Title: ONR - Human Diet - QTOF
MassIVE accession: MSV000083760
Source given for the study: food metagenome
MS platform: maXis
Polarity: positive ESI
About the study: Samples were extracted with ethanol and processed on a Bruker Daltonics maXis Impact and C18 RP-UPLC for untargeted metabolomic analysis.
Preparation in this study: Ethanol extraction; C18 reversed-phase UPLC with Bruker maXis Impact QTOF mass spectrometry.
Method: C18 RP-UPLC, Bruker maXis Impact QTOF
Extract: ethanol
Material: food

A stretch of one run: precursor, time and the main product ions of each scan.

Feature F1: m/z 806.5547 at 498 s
806.5573:17 804.4162:3 627.5323:3 493.3829:4 491.3732:4 337.2726:2 283.0311:3 185.0755:5 184.0735:100 124.9992:3

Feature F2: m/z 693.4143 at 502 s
693.4170:100 577.5170:5 531.3737:4 521.3060:9 413.1799:13 195.0979:5 184.0734:30

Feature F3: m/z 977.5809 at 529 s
977.5836:100 975.5620:6 575.5032:11 306.2771:13 304.2698:5

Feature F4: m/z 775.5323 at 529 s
772.5560:7 633.5861:7 628.5115:6 614.4863:10 613.4816:20 603.5331:7 337.2751:5 333.2451:8 306.2799:23 184.0734:100

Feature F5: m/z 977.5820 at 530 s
977.5796:100 975.5767:12 842.5493:4 783.4821:4 683.3716:3 575.4946:7 308.3025:3 306.2815:17 282.2785:4 184.0753:5

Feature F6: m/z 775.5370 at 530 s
772.5520:8 628.5208:10 614.4928:11 613.4828:27 603.5336:11 340.2844:12 337.2754:15 306.2800:15 185.0750:13 184.0733:100

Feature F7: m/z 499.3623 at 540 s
499.3620:100 287.2400:3 231.1728:3 185.0802:4 184.0776:8 158.9675:3

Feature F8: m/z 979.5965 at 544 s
979.5958:100 977.5615:1 699.3555:2 684.3596:2 683.3598:6 576.4988:1 575.5053:2 307.2873:1 306.2787:7 184.0736:2

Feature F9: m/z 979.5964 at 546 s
979.5975:100 977.5861:2 699.3572:3 684.3898:2 683.3676:3 576.5081:2 575.5028:4 306.2797:7 282.2791:1 184.0726:2

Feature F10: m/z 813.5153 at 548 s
813.5134:29 753.4677:4 631.5620:3 629.4810:2 519.2913:3 185.0764:6 184.0735:100

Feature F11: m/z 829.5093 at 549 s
829.5102:42 811.4933:12 784.4692:20 783.4669:31 743.4337:21 704.4033:12 703.4029:31 591.3126:7 519.2959:12 184.0731:100

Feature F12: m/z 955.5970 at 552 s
614.4858:43 613.4862:100 597.4108:9 352.2593:14 351.2540:58 338.2782:14 337.2746:59 278.2223:11 277.2157:39 179.1424:10

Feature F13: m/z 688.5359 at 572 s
686.4509:7 685.4387:13 527.4861:9 526.4847:26 510.4820:7 509.4763:35 508.4722:100 282.2816:23 264.2671:7 244.2268:12

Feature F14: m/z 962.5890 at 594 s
962.5894:100 799.5367:1 684.3640:3 683.3629:8 682.3520:2 681.3462:7

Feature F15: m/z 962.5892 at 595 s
962.5883:100 799.5323:1 684.3660:2 683.3610:7 682.3483:3 681.3466:9

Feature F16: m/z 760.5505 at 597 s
759.0277:3 758.5214:8 758.0182:19 757.5156:23 618.5153:4 617.5150:8 602.5204:12 601.5188:22 185.0764:6 184.0734:100

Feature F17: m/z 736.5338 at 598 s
736.5336:100 592.5006:2 482.3096:1 304.2661:1 184.0740:1

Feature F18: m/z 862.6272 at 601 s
844.6088:19 521.5145:22 520.5076:74 503.5035:9 502.5023:21 282.2780:14 265.2688:20 264.2697:100 252.2667:14 184.0728:49

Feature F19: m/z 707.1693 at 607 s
707.1674:100 571.4698:8 373.0995:6 361.0243:5 357.0677:7 356.0690:6 355.0706:8 223.0643:9 184.0739:9 73.0474:5

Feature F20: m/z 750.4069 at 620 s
747.5021:4 713.3770:4 712.3820:18 711.3795:57 710.3825:47 709.3802:100 693.3594:2 609.4887:3 597.4844:3 184.0729:11

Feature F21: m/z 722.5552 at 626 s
722.5548:100 557.5344:6 556.5266:3 540.5261:6 539.5233:27 538.5182:7 285.2990:3 284.2933:4 262.2564:4 184.0734:9

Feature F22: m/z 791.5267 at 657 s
791.5292:100 789.5541:5 616.5038:2 615.4937:3 605.5451:2 536.2911:3 535.2880:13 512.2909:3 511.2902:6 184.0738:16

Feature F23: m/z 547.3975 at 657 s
547.3936:100 545.4767:17 545.4034:56 545.3652:22 544.3845:19 437.3615:28 299.3555:16 298.3471:31 264.2711:51 243.1580:30

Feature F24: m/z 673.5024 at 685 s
673.5020:100 671.6104:6 585.4476:10 575.5026:6 535.4303:8 355.2866:9 321.2440:7 319.2236:23 293.2072:8 211.2046:7

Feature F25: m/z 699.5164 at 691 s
699.5162:100 697.1342:8 696.8002:10 612.4713:6 603.5330:6 601.5212:6 577.5179:7 319.2234:8 317.2088:10 291.1933:8

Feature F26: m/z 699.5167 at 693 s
699.5167:100 697.4767:9 697.1324:8 696.7978:12 611.4635:5 561.4785:5 443.2812:6 319.2200:6 317.2069:10 291.1927:6

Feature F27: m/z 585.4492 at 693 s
585.4474:100 583.2743:2 558.0177:5 530.3994:2 529.3987:4 191.1059:2 163.0726:2

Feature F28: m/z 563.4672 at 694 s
561.3934:17 310.3121:13 282.2808:6 262.2548:6 238.1142:9 237.1133:62 210.1199:13 209.1175:100 181.0493:7 153.0538:6

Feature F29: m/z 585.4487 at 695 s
585.4483:100 583.2859:5 558.0165:16 529.3851:8 177.1014:5 160.0763:15 117.9590:7

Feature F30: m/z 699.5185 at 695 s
699.5172:100 697.8052:6 697.4763:15 696.8060:11 640.4987:13 639.4915:20 561.4984:8 383.3143:7 319.2299:12 317.2146:14

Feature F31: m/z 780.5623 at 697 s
780.5663:35 778.6111:11 524.3341:3 523.3214:11 501.3536:2 497.3120:8 185.0761:8 184.0744:100

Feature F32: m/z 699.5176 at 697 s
699.5168:100 697.4703:9 697.1323:10 696.8065:7 639.4923:9 611.4863:8 444.2731:6 443.2870:6 319.2252:15 317.2107:24

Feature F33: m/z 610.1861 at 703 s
400.9865:15 356.0725:41 355.0705:100 299.0624:22 285.0113:28 266.9995:20 239.0966:14 221.0848:31 149.0452:19 147.0660:16

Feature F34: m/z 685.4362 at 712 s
685.4363:100

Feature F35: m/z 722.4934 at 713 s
686.4398:29 685.4361:100 664.4579:4 663.4543:7 608.3936:4 607.3913:11 552.3319:4 551.3288:11 496.2731:3 495.2663:9

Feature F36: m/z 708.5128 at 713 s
664.4522:51 663.4534:97 608.3939:37 607.3934:100 577.4360:14 552.3350:56 551.3306:97 496.2651:23 495.2675:67 439.2081:16

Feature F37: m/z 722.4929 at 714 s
687.4430:2 686.4389:33 685.4354:100 663.4551:6 608.3932:3 607.3920:8 552.3320:5 551.3286:11 496.2716:3 495.2683:9

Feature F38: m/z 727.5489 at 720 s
727.5513:31 688.4330:3 687.4464:8 686.4366:44 685.4352:100 685.3702:4 563.4657:4 446.2936:3 321.2396:3 319.2260:6

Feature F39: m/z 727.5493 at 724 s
727.5505:100 688.4443:3 687.4427:10 686.4395:31 685.4380:80 639.4976:11 589.4848:8 445.2946:6 320.2283:7 319.2237:16

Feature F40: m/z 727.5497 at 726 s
727.5500:100 687.4342:9 686.4401:35 685.4368:71 640.5048:9 639.4938:7 589.4772:10 445.2889:10 320.2331:5 319.2222:23

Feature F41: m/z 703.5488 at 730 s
703.5508:100 701.5317:34 701.4140:8 641.5131:10 587.4656:7 475.3431:12 321.2485:7 319.2257:7 307.1494:7 293.2064:9

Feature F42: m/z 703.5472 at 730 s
703.5510:100 701.5313:20 641.5102:11 615.4928:4 587.4700:6 447.3125:11 321.2368:8 293.2004:11 95.0886:6 82.9432:4

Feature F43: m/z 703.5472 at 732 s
703.5476:100 701.5336:6 641.5129:8 587.4522:5 448.3159:3 447.3072:10 411.3460:4 383.3181:3 321.2395:13 293.2109:12

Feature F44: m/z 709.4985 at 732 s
707.5641:13 707.4772:6 707.1595:8 706.5610:15 643.5124:7 642.5129:56 641.5099:100 496.2731:6 495.2657:6

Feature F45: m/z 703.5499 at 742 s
703.5483:100 701.5317:8 617.5142:5 615.4929:6 449.3178:5 447.3095:6 383.3160:7 321.2440:19 293.2047:5 239.2343:7

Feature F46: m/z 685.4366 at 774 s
685.4371:100 618.5294:9 617.5123:18 325.1672:5

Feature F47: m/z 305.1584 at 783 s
305.1573:100 303.3048:6 303.1426:14

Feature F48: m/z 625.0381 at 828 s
623.0318:17 622.0291:100 558.0173:3 540.0064:11 477.9894:4 475.9948:2 455.9869:2 393.9705:2

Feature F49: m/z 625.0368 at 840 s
623.0316:18 622.0285:100 558.0165:4 540.0060:12 477.9895:4 475.9940:3 455.9883:2 393.9708:2

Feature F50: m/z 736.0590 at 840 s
645.0168:14 644.0110:100 623.0310:7 622.0248:13 377.0135:5 131.0034:7

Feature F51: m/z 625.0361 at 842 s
623.0289:19 622.0260:100 558.0140:4 540.0038:12 477.9878:4 475.9914:3 455.9862:2 393.9684:2
